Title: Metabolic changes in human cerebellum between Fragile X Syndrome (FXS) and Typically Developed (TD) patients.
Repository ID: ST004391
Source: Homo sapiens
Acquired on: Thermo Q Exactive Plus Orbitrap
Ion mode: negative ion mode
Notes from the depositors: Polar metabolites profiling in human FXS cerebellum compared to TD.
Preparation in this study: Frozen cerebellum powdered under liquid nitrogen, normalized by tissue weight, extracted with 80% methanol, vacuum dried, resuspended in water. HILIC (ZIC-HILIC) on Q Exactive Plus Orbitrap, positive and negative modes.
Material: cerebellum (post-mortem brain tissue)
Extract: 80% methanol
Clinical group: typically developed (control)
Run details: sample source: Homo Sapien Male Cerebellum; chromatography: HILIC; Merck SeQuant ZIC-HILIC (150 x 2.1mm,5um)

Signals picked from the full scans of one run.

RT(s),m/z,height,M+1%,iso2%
331,150.066,1.0e5,-,-
331,280.079,8.8e4,-,-
331,122.035,8.8e4,-,-
331,175.062,7.8e4,-,-
331,337.100,4.5e4,-,-
331,138.066,4.4e4,-,-
331,225.090,4.0e4,-,-
331,302.061,3.6e4,-,-
331,123.019,3.2e4,-,-
331,228.089,3.0e4,-,-
331,230.105,2.8e4,-,-
332,90.932,1.5e5,-,-
332,184.097,1.0e5,-,-
332,72.008,3.3e4,-,-
332,169.086,2.9e4,-,-
334,121.028,2.1e5,-,-
334,205.065,1.4e5,-,-
334,317.126,4.4e4,-,-
334,173.117,3.9e4,-,-
334,111.044,3.1e4,-,-
335,130.094,6.3e4,-,-
335,161.893,6.3e4,-,-
335,208.072,5.8e4,-,-
335,116.034,3.3e4,-,-
335,385.010,3.3e4,-,-
337,148.043,1.6e5,-,-
337,128.028,7.3e4,-,-
337,366.999,5.5e4,25,-
337,196.072,4.0e4,-,-
337,128.027,3.9e4,-,-
337,151.006,3.5e4,-,-
337,535.155,3.1e4,-,-
337,305.029,3.0e4,-,-
338,230.012,1.4e5,-,-
338,289.056,6.0e4,12,-
338,130.081,5.6e4,-,-
338,315.050,3.3e4,-,-
338,105.045,3.3e4,-,-
338,190.009,3.2e4,-,-
338,152.923,3.2e4,-,-
338,186.078,2.8e4,-,-
338,268.071,3.6e4,-,-
339,186.022,8.8e4,-,-
339,130.092,7.0e4,-,-
339,418.098,5.2e4,24,-
340,478.162,3.2e4,-,-
341,150.016,1.3e5,-,-
341,247.093,1.2e5,9,-
341,149.044,1.2e5,-,-
341,119.034,9.2e4,-,-
341,129.031,6.7e4,-,-
341,257.078,4.9e4,-,-
341,339.123,4.1e4,-,-
341,172.105,3.1e4,-,-
341,131.083,2.9e4,-,-
341,322.115,6.4e4,11,-
342,146.024,2.6e5,-,-
342,228.960,1.8e5,23,-
342,176.056,1.5e5,-,-
342,330.069,1.4e5,13,-
342,396.116,1.2e5,20,-
342,279.060,7.9e4,-,-
342,130.094,7.0e4,-,-
342,209.949,6.5e4,-,-
342,165.076,4.5e4,-,-
342,267.953,3.7e4,-,-
342,111.055,3.2e4,-,-
343,225.966,1.2e5,-,-
344,91.021,2.2e5,-,-
344,213.012,1.3e5,-,-
344,178.071,9.6e4,-,-
344,140.071,6.1e4,-,-
344,158.892,5.9e4,-,-
344,148.050,4.8e4,-,-
344,139.050,4.7e4,-,-
344,302.052,4.4e4,-,-
344,335.059,3.6e4,-,-
345,245.078,2.5e5,-,-
345,116.071,9.5e4,-,-
345,320.063,8.2e4,23,-
345,231.118,7.7e4,-,-
345,299.068,3.9e4,-,-
345,110.975,3.8e4,-,-
345,135.944,3.7e4,-,-
345,220.101,3.5e4,-,-
345,110.024,2.9e4,-,-
347,121.028,2.3e5,-,-
347,265.964,8.4e4,-,-
347,100.039,5.8e4,-,-
347,116.920,4.7e4,-,-
347,223.969,4.7e4,-,-
347,98.938,4.2e4,-,-
347,142.998,3.6e4,-,-
347,354.107,3.3e4,14,-
347,109.076,3.1e4,-,-
347,265.094,5.9e4,24,-
347,274.141,4.7e4,14,-
348,330.040,1.8e5,14,-
348,203.979,1.7e5,-,-
348,345.003,1.2e5,19,-
348,101.933,9.6e4,-,-
348,233.021,7.1e4,-,-
348,303.008,6.6e4,-,-
348,132.922,6.1e4,-,-
348,219.992,5.5e4,-,-
348,319.077,5.2e4,-,-
348,116.049,5.0e4,-,-
348,353.015,4.9e4,-,-
348,408.053,4.4e4,16,-
348,309.120,3.6e4,-,-
348,304.115,3.5e4,-,-
348,374.116,3.2e4,-,-
348,173.008,2.9e4,-,-
348,260.104,3.0e4,-,-
350,254.015,2.4e5,-,-
350,173.092,1.2e5,-,-
350,221.974,1.1e5,-,-
350,259.018,6.8e4,-,-
350,267.099,6.7e4,-,-
350,241.038,5.8e4,21,-
350,152.923,3.9e4,-,-
350,279.008,3.8e4,-,-
350,196.903,3.5e4,-,-
350,188.035,3.3e4,-,-
350,139.006,3.3e4,-,-
350,190.035,3.2e4,-,-
350,116.932,3.2e4,-,-
350,111.008,2.8e4,-,-
350,308.125,5.3e4,-,-
350,429.155,4.2e4,25,-
351,225.064,1.6e5,10,-
351,312.051,8.5e4,7,-
351,414.171,4.9e4,18,-
351,236.005,4.2e4,-,-
351,99.008,3.6e4,-,-
351,320.993,3.5e4,-,-
351,201.906,3.4e4,-,-
351,267.960,3.0e4,-,-
351,226.996,3.8e4,-,-
352,121.028,2.2e5,-,-
352,348.981,1.2e5,18,4
352,143.915,1.2e5,-,-
352,277.013,9.6e4,10,-
352,72.008,3.3e4,-,-
352,116.923,3.2e4,-,-
354,187.072,2.2e5,8,-
354,291.959,1.5e5,-,-
354,185.056,1.1e5,-,-
354,243.956,4.2e4,-,-
354,229.008,3.5e4,-,-
354,286.998,6.0e4,-,-
355,199.072,6.3e4,-,-
357,126.019,2.0e5,-,-
357,259.003,1.8e5,-,-
357,177.033,5.8e4,-,-
357,172.142,3.3e4,-,-
357,330.167,2.9e4,-,-
358,248.971,1.2e5,-,-
360,231.023,3.5e4,-,-
360,302.993,3.6e4,-,-
361,245.971,2.3e5,-,-
361,75.007,1.2e5,-,-
361,116.034,1.1e5,-,-
361,125.990,3.8e4,-,-
361,220.976,1.5e5,-,-
361,272.973,7.5e4,-,-
363,91.029,1.8e5,-,-
363,136.051,1.8e5,-,-
363,92.024,1.6e5,-,-
363,134.035,1.5e5,-,-
363,171.067,1.4e5,-,-
363,157.051,1.3e5,-,-
363,129.055,1.3e5,-,-
363,122.035,1.3e5,-,-
363,186.078,1.2e5,-,-
363,150.066,1.2e5,-,-
363,130.040,1.1e5,-,-
363,82.029,1.1e5,-,-
363,120.056,1.1e5,-,-
363,124.051,9.8e4,-,-
363,159.066,9.6e4,-,-
363,175.062,9.4e4,-,-
363,137.035,9.0e4,-,-
363,133.051,8.9e4,-,-
363,81.045,8.9e4,-,-
363,138.066,8.5e4,-,-
363,189.077,8.3e4,-,-
363,105.045,8.1e4,-,-
363,118.040,7.9e4,-,-
363,149.046,7.2e4,-,-
363,162.066,7.1e4,-,-
363,110.035,6.6e4,-,-
363,108.019,6.6e4,-,-
363,264.088,6.1e4,-,-
363,173.082,6.0e4,-,-
363,198.078,5.9e4,-,-
363,97.040,4.9e4,-,-
363,336.080,4.5e4,-,-
363,146.972,4.4e4,-,-
363,214.072,4.4e4,-,-
363,184.061,4.1e4,-,-
363,113.034,3.6e4,-,-
363,201.077,3.3e4,-,-
363,317.019,3.3e4,-,-
363,225.089,3.2e4,-,-
363,79.956,3.2e4,-,-
363,228.089,3.2e4,-,-
363,115.050,2.8e4,-,-
364,146.024,2.5e5,9,-
364,346.082,2.4e5,11,5
364,121.049,2.4e5,-,-
364,209.969,2.0e5,-,-
364,224.916,1.3e5,-,-
364,119.034,9.5e4,-,-
364,203.067,7.8e4,-,-
364,97.028,4.2e4,-,-
364,264.909,3.7e4,-,-
364,94.029,3.0e4,-,-
364,319.097,3.7e4,-,-
366,288.966,9.4e4,13,-
366,256.094,8.5e4,15,-
366,216.853,6.7e4,-,-
366,256.060,3.5e4,-,-
366,156.920,3.2e4,-,-
366,183.138,3.0e4,-,-
366,204.913,2.9e4,-,-
367,90.932,2.2e5,-,-
367,242.078,6.3e4,-,-
367,94.992,2.9e4,-,-
368,338.019,8.6e4,-,-
368,116.079,4.1e4,-,-
368,138.909,4.0e4,-,-
368,206.046,3.6e4,-,-
369,292.167,7.7e4,13,-
370,284.082,5.2e4,24,-
370,158.045,2.9e4,-,-
370,116.922,2.8e4,-,-
371,109.040,2.6e5,-,-
371,163.060,2.6e5,6,-
371,84.008,1.8e5,-,-
371,131.035,1.5e5,-,-
371,129.055,1.3e5,-,-
371,130.040,1.2e5,-,-
371,148.051,1.2e5,-,-
371,186.078,9.6e4,-,-
371,133.051,9.3e4,-,-
371,136.051,9.2e4,-,-
371,118.040,7.5e4,-,-
371,189.078,6.8e4,-,-
371,187.061,6.3e4,-,-
371,175.062,6.3e4,-,-
371,118.932,5.4e4,-,-
371,110.035,4.0e4,-,-
371,91.930,3.5e4,-,-
371,173.046,3.2e4,-,-
371,228.089,3.1e4,-,-
372,289.014,1.1e5,-,-
373,146.965,2.2e5,-,-
373,274.066,3.0e4,-,-
374,90.922,8.8e4,-,-
374,342.988,5.5e4,11,-
374,215.067,4.6e4,-,-
374,489.078,3.2e4,20,42
374,262.987,2.8e4,-,-
376,90.932,2.1e5,-,-
376,306.058,7.7e4,-,-
376,360.999,6.1e4,21,-
376,144.974,3.2e4,-,-
376,285.019,3.3e4,-,-
377,118.926,1.4e5,-,-
377,265.002,3.8e4,-,-
377,116.923,3.6e4,-,-
379,165.076,2.2e5,7,-
379,244.130,1.4e5,-,-
379,150.041,1.1e5,-,-
379,153.029,6.2e4,-,-
380,171.040,1.9e5,-,-
380,397.041,6.8e4,-,-
380,341.122,5.4e4,-,-
380,151.018,4.4e4,-,-
380,270.967,4.2e4,-,-
380,116.932,3.5e4,-,-
380,399.037,3.0e4,17,12
382,233.078,1.1e5,6,-
382,122.035,7.8e4,-,-
382,136.051,7.1e4,-,-
382,133.051,6.5e4,-,-
382,107.043,6.1e4,-,-
382,99.019,5.5e4,-,-
382,121.051,5.0e4,-,-
382,188.981,5.0e4,-,-
382,177.077,4.4e4,-,-
382,189.077,4.1e4,-,-
382,175.062,4.1e4,-,-
382,111.055,3.3e4,-,-
382,93.008,2.8e4,-,-
383,173.007,2.1e5,-,-
383,150.017,1.7e5,-,-
383,118.926,1.4e5,-,-
383,108.019,1.2e5,-,-
383,294.110,7.1e4,-,-
383,134.035,6.5e4,-,-
383,92.024,6.0e4,-,-
383,290.944,5.7e4,-,-
383,268.962,5.2e4,-,-
383,162.066,4.9e4,-,-
383,247.051,4.2e4,-,-
383,362.114,4.0e4,-,-
383,326.088,3.9e4,28,-
383,125.034,3.7e4,-,-
383,138.066,3.3e4,-,-
383,99.044,2.9e4,-,-
383,248.957,1.1e5,-,-
383,303.060,9.3e4,-,-
385,325.042,1.5e5,-,-
385,236.004,1.1e5,9,-
385,341.016,4.2e4,8,-
385,95.024,3.7e4,-,-
385,116.923,3.4e4,-,-
385,251.951,1.7e5,17,-
386,152.022,1.8e5,-,-
386,293.115,1.3e5,-,-
386,286.026,6.2e4,-,-
386,252.950,5.3e4,-,-
386,463.203,4.4e4,27,-
386,116.066,3.5e4,-,-
387,368.031,8.0e4,16,-
387,477.218,4.8e4,24,-
387,296.074,4.6e4,-,-
387,228.974,3.9e4,-,-
387,137.891,2.9e4,-,-
388,286.189,2.2e5,17,-
389,240.871,1.7e5,-,-
389,215.997,1.5e5,-,-
389,237.871,1.2e5,-,-
389,190.001,9.3e4,-,-
389,289.071,8.7e4,11,37
389,249.055,7.7e4,-,-
389,172.006,7.7e4,-,-
389,213.000,4.9e4,-,-
389,191.997,4.1e4,-,-
389,236.060,3.8e4,-,-
389,117.068,2.9e4,-,-
389,234.872,1.1e5,-,-
390,100.932,2.6e5,-,-
390,133.991,2.4e5,-,-
390,233.992,1.0e5,-,-
390,187.097,8.0e4,-,-
390,252.921,6.6e4,-,-
390,235.987,3.6e4,-,-
392,143.915,1.6e5,-,-
392,173.056,7.3e4,-,-
392,236.870,7.1e4,-,-
392,427.052,2.9e4,17,-
393,238.870,1.2e5,-,-
393,242.078,4.0e4,-,-
395,91.021,2.3e5,-,-
395,83.024,1.6e5,-,-
395,189.077,4.2e4,-,-
395,105.045,3.6e4,-,-
395,97.039,3.1e4,-,-
396,145.061,2.4e5,-,-
396,282.085,2.0e5,8,-
396,268.131,3.8e4,11,-
398,784.151,3.2e4,-,-
399,107.035,2.0e5,-,-
399,215.103,1.6e5,-,-
399,91.028,4.2e4,-,-
399,187.061,2.9e4,-,-
400,216.033,9.0e4,-,-
400,97.028,3.9e4,-,-
401,225.099,1.3e5,-,-
402,91.029,6.4e4,-,-
402,150.066,5.3e4,-,-
402,269.024,2.9e4,-,-
402,285.039,4.2e4,-,-
403,358.108,1.2e5,22,-
403,231.976,4.7e4,-,-
404,325.025,3.3e4,-,-
405,180.059,7.0e4,-,-
405,213.981,4.1e4,-,-
405,132.922,3.1e4,-,-
406,244.987,2.2e5,-,-
406,319.024,1.7e5,12,-
406,122.052,7.9e4,-,-
406,261.088,5.6e4,-,-
406,147.029,3.5e4,-,-
406,213.149,3.1e4,-,-
407,279.099,2.5e5,18,-
407,228.107,3.2e4,-,-
408,287.034,8.7e4,-,-
408,319.985,5.7e4,-,-
408,351.050,5.1e4,-,-
408,196.903,4.2e4,-,-
408,203.051,3.4e4,-,-
408,304.076,2.9e4,-,-
409,255.110,1.8e5,13,-
409,265.044,1.3e5,-,-
409,249.981,1.2e5,-,-
409,218.022,1.2e5,-,-
